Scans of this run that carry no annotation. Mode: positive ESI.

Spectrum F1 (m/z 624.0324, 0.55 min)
393.969 / 4
413.977 / 2
455.986 / 2
475.993 / 4
477.988 / 4
540.006 / 13
558.015 / 5
622.029 / 100
624.034 / 2

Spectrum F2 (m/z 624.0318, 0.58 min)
393.970 / 2
415.972 / 2
455.987 / 2
475.993 / 3
477.988 / 6
540.005 / 12
541.008 / 2
558.015 / 6
622.029 / 100
624.032 / 3

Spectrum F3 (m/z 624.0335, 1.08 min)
393.970 / 3
413.977 / 2
455.987 / 4
475.992 / 4
477.988 / 5
540.005 / 11
558.015 / 4
622.029 / 100

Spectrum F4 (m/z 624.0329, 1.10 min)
331.953 / 2
393.970 / 3
413.976 / 2
455.987 / 2
475.993 / 4
477.988 / 5
540.006 / 15
558.014 / 5
622.029 / 100
624.033 / 2

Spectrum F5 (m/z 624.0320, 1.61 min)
393.970 / 3
415.972 / 2
455.986 / 3
475.993 / 3
477.990 / 6
540.005 / 16
558.016 / 4
622.029 / 100
624.030 / 3

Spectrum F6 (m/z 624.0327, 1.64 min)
393.970 / 3
413.977 / 2
455.988 / 3
475.993 / 4
477.989 / 6
540.005 / 13
541.007 / 2
558.016 / 4
622.030 / 100
624.031 / 3

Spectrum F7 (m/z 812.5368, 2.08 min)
130.065 / 14
151.146 / 13
184.073 / 100
196.034 / 12
207.998 / 25
551.505 / 12
627.528 / 14
629.553 / 17
630.545 / 11
631.560 / 16

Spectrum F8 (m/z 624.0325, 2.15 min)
331.955 / 2
393.969 / 4
413.974 / 3
455.987 / 3
475.996 / 4
477.990 / 6
540.006 / 15
558.015 / 4
622.029 / 100
624.031 / 3

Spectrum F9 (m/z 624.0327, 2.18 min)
393.968 / 5
413.975 / 3
415.971 / 3
455.986 / 4
475.993 / 3
477.988 / 7
540.006 / 13
558.017 / 4
622.029 / 100
624.033 / 3

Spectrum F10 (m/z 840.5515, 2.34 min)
155.005 / 18
184.068 / 100
266.259 / 19
577.503 / 85
578.504 / 59
579.508 / 20
653.532 / 23
655.546 / 51
656.555 / 18
659.579 / 17

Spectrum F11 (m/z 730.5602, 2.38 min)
121.097 / 8
184.070 / 11
294.308 / 8
307.288 / 8
308.288 / 9
337.269 / 11
339.161 / 9
339.282 / 100
340.286 / 66
392.282 / 15

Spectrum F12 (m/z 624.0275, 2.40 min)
393.966 / 4
413.976 / 2
415.969 / 2
475.990 / 4
477.986 / 7
540.002 / 15
541.002 / 2
558.012 / 6
622.026 / 100
624.026 / 2

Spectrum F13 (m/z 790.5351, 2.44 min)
184.068 / 21
265.243 / 8
267.258 / 6
339.278 / 7
341.295 / 9
352.275 / 8
603.517 / 9
605.532 / 100
606.535 / 45
607.538 / 9

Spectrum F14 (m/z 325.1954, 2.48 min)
117.991 / 18
122.098 / 17
137.057 / 16
149.122 / 18
160.111 / 15
167.177 / 16
194.873 / 17
246.886 / 15
291.705 / 19
325.193 / 100

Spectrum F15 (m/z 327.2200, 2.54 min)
147.076 / 6
149.016 / 6
151.108 / 5
165.164 / 7
180.105 / 5
221.092 / 6
243.890 / 5
247.228 / 7
325.205 / 10
327.220 / 100

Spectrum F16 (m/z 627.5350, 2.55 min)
184.072 / 12
301.144 / 14
321.240 / 18
322.244 / 8
325.218 / 15
327.230 / 100
328.233 / 31
329.211 / 9
341.306 / 12
627.537 / 23

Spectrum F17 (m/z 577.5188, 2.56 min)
135.117 / 8
149.020 / 8
184.071 / 9
264.265 / 8
299.157 / 8
301.141 / 100
302.146 / 44
323.256 / 8
575.416 / 12
577.520 / 9

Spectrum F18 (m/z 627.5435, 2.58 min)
184.076 / 6
301.146 / 10
305.250 / 8
321.243 / 12
325.217 / 6
327.234 / 100
328.239 / 19
341.309 / 9
624.049 / 8
627.538 / 9

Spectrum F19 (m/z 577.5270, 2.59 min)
252.275 / 20
264.269 / 22
277.144 / 22
297.243 / 32
301.146 / 100
302.150 / 42
307.214 / 19
327.235 / 19
575.417 / 58
577.531 / 23

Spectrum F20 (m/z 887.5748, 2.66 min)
203.182 / 8
269.228 / 9
283.021 / 45
341.309 / 62
342.312 / 19
627.541 / 100
628.544 / 49
629.553 / 22
630.563 / 8
885.553 / 8

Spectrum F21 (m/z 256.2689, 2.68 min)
118.979 / 9
145.104 / 10
152.060 / 11
160.999 / 9
167.066 / 9
172.176 / 9
184.986 / 9
235.909 / 11
239.163 / 14
256.268 / 100

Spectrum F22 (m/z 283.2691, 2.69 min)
107.087 / 71
111.084 / 59
121.103 / 83
135.121 / 100
139.115 / 69
145.106 / 96
185.137 / 64
201.132 / 97
227.148 / 55
229.162 / 82

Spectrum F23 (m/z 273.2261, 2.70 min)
142.076 / 34
145.106 / 26
147.083 / 33
147.117 / 28
156.094 / 34
157.103 / 28
203.149 / 41
230.168 / 24
271.212 / 35
273.227 / 100

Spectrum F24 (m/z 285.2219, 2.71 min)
109.102 / 9
119.087 / 9
135.116 / 8
147.114 / 8
159.116 / 9
161.097 / 9
201.127 / 9
215.141 / 7
227.146 / 7
285.221 / 100

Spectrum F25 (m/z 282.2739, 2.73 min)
107.084 / 84
109.101 / 100
133.097 / 57
135.112 / 52
149.022 / 73
171.078 / 70
173.134 / 57
177.124 / 100
215.136 / 54
255.170 / 59

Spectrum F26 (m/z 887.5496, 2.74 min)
184.067 / 10
203.176 / 12
269.220 / 10
283.015 / 36
341.300 / 56
342.303 / 20
395.309 / 10
627.522 / 100
628.528 / 34
629.535 / 37

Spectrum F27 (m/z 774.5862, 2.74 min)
184.070 / 100
185.072 / 13
265.248 / 9
339.283 / 34
340.284 / 9
591.522 / 20
631.550 / 11
632.553 / 9
633.571 / 34
634.575 / 19

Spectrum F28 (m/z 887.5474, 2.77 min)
184.070 / 7
267.262 / 9
269.220 / 8
283.014 / 28
341.299 / 57
342.304 / 19
627.522 / 100
628.526 / 40
629.532 / 21
630.544 / 9

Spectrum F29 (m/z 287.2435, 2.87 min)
107.087 / 14
109.104 / 14
135.083 / 21
135.119 / 17
157.104 / 15
159.119 / 17
173.133 / 16
269.230 / 15
285.228 / 14
287.244 / 100

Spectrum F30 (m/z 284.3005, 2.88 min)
134.098 / 24
135.084 / 23
147.119 / 17
159.120 / 22
175.154 / 18
177.136 / 22
203.146 / 23
227.184 / 17
269.233 / 31
284.301 / 100

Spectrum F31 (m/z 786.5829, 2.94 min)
184.068 / 100
185.071 / 5
265.244 / 6
339.279 / 4
341.296 / 7
352.275 / 6
603.518 / 24
604.521 / 7
605.533 / 66
606.536 / 7

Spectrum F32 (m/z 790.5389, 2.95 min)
184.069 / 40
265.246 / 9
339.280 / 6
341.295 / 6
352.276 / 8
603.519 / 11
604.525 / 6
605.534 / 100
606.539 / 36
607.541 / 9

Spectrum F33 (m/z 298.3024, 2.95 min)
119.085 / 18
147.046 / 11
150.123 / 10
165.078 / 12
199.123 / 11
215.000 / 13
243.167 / 11
253.241 / 11
256.257 / 16
298.304 / 100

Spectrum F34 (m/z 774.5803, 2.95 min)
135.114 / 7
184.069 / 100
185.068 / 8
337.267 / 11
339.280 / 18
340.281 / 8
591.520 / 11
631.553 / 8
633.564 / 48
634.570 / 27

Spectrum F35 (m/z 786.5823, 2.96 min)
184.069 / 100
185.071 / 6
265.245 / 8
339.280 / 7
341.296 / 6
352.276 / 6
603.519 / 28
604.521 / 9
605.534 / 77
606.535 / 6

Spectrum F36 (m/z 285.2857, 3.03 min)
109.104 / 63
119.088 / 97
135.123 / 100
145.100 / 83
145.117 / 64
147.084 / 71
159.122 / 99
160.091 / 68
173.134 / 75
203.147 / 67

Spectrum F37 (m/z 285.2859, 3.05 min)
107.088 / 80
109.105 / 100
115.967 / 64
131.089 / 89
135.120 / 59
143.090 / 62
163.114 / 57
185.135 / 75
201.137 / 64
227.184 / 65

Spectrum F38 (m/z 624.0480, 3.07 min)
331.962 / 2
393.980 / 5
413.986 / 3
455.998 / 4
476.006 / 3
478.000 / 6
540.019 / 13
558.031 / 5
622.045 / 100
624.048 / 3

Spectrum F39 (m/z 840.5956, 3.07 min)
184.077 / 100
185.079 / 8
577.532 / 7
578.538 / 15
579.544 / 8
653.563 / 11
654.570 / 7
655.579 / 25
656.583 / 15
657.595 / 11

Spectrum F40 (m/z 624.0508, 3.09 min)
331.961 / 2
393.981 / 4
415.983 / 3
456.000 / 3
476.006 / 4
478.003 / 5
540.020 / 15
558.032 / 4
622.046 / 100

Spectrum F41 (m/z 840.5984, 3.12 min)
184.079 / 100
208.005 / 9
341.309 / 12
577.535 / 14
578.535 / 11
653.568 / 17
654.565 / 9
655.582 / 37
656.582 / 19
657.594 / 8

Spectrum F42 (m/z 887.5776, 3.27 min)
269.232 / 14
283.022 / 87
284.024 / 15
341.311 / 58
342.312 / 21
605.551 / 20
606.560 / 20
627.542 / 100
628.546 / 53
629.557 / 43

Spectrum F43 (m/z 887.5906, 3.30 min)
267.275 / 12
269.234 / 16
283.028 / 52
341.316 / 60
342.317 / 15
605.573 / 17
627.553 / 100
628.556 / 55
629.570 / 32
630.570 / 13

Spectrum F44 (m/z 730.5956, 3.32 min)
135.121 / 17
184.078 / 26
307.310 / 19
337.284 / 18
338.291 / 14
339.301 / 100
340.304 / 31
341.308 / 15
392.304 / 20
591.588 / 21

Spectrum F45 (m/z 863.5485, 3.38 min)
184.071 / 12
265.246 / 7
267.264 / 8
283.014 / 10
341.297 / 11
601.506 / 11
603.521 / 100
604.527 / 53
605.538 / 52
606.541 / 29

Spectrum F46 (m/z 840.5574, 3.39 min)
184.070 / 100
577.508 / 37
578.514 / 20
579.519 / 21
580.522 / 20
653.536 / 23
654.542 / 14
655.554 / 49
656.555 / 37
657.565 / 17

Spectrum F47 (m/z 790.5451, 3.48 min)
184.070 / 11
265.247 / 7
267.262 / 9
339.283 / 7
341.299 / 10
352.278 / 7
603.522 / 10
605.539 / 100
606.541 / 39
607.545 / 10

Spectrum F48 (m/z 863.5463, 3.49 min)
135.113 / 10
184.070 / 15
265.246 / 9
341.302 / 12
601.501 / 16
602.513 / 9
603.522 / 100
604.526 / 47
605.538 / 76
606.542 / 22

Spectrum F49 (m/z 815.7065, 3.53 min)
109.102 / 7
184.076 / 100
185.078 / 6
208.000 / 14
341.306 / 7
629.558 / 21
630.561 / 11
631.572 / 13
632.570 / 7
633.585 / 8

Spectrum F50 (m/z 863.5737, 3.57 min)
121.104 / 11
184.074 / 10
265.257 / 14
267.271 / 9
283.024 / 10
601.518 / 10
603.540 / 100
604.542 / 44
605.555 / 82
606.557 / 15

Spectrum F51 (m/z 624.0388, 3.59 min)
289.946 / 2
393.973 / 5
413.981 / 3
455.991 / 4
475.999 / 5
477.994 / 5
540.013 / 16
558.022 / 6
622.036 / 100
624.036 / 4

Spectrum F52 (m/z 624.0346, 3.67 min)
331.953 / 2
393.969 / 3
413.979 / 2
475.993 / 5
477.987 / 6
540.005 / 13
558.016 / 5
622.029 / 100
624.036 / 2

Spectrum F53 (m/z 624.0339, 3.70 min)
331.953 / 4
393.969 / 3
413.975 / 4
415.970 / 3
455.987 / 4
475.992 / 4
477.988 / 5
540.004 / 15
558.016 / 5
622.028 / 100

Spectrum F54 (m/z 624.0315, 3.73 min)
393.970 / 4
415.971 / 2
455.984 / 3
475.995 / 3
477.989 / 5
540.004 / 12
541.009 / 2
558.015 / 4
622.029 / 100
624.035 / 3

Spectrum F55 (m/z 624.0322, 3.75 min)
393.971 / 3
415.973 / 2
455.987 / 3
475.991 / 3
477.988 / 6
540.004 / 14
541.005 / 2
558.016 / 5
622.029 / 100
624.033 / 2

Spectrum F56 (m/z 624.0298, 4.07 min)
331.953 / 3
393.970 / 4
413.976 / 3
455.987 / 3
475.993 / 4
477.987 / 6
540.005 / 12
558.016 / 4
622.029 / 100
624.032 / 3

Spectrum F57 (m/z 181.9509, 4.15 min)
97.969 / 100
98.971 / 15
100.932 / 14
105.035 / 15
113.964 / 63
118.943 / 20
119.060 / 12
131.975 / 17
141.957 / 29
159.970 / 30

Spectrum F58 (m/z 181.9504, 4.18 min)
95.974 / 13
97.969 / 100
98.966 / 16
100.932 / 15
113.962 / 34
118.943 / 28
131.967 / 13
131.998 / 11
139.005 / 10
141.958 / 25

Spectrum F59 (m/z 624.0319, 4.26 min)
393.970 / 3
455.986 / 3
475.993 / 4
477.988 / 5
540.005 / 12
558.015 / 6
622.029 / 100
624.031 / 2

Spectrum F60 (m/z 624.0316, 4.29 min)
351.959 / 2
393.971 / 3
415.971 / 2
455.986 / 3
475.994 / 3
477.989 / 5
540.005 / 13
558.016 / 4
622.029 / 100
624.032 / 3

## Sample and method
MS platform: maXis
Method: aqueous extract, maXis
Run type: blank
Project: Human dataset
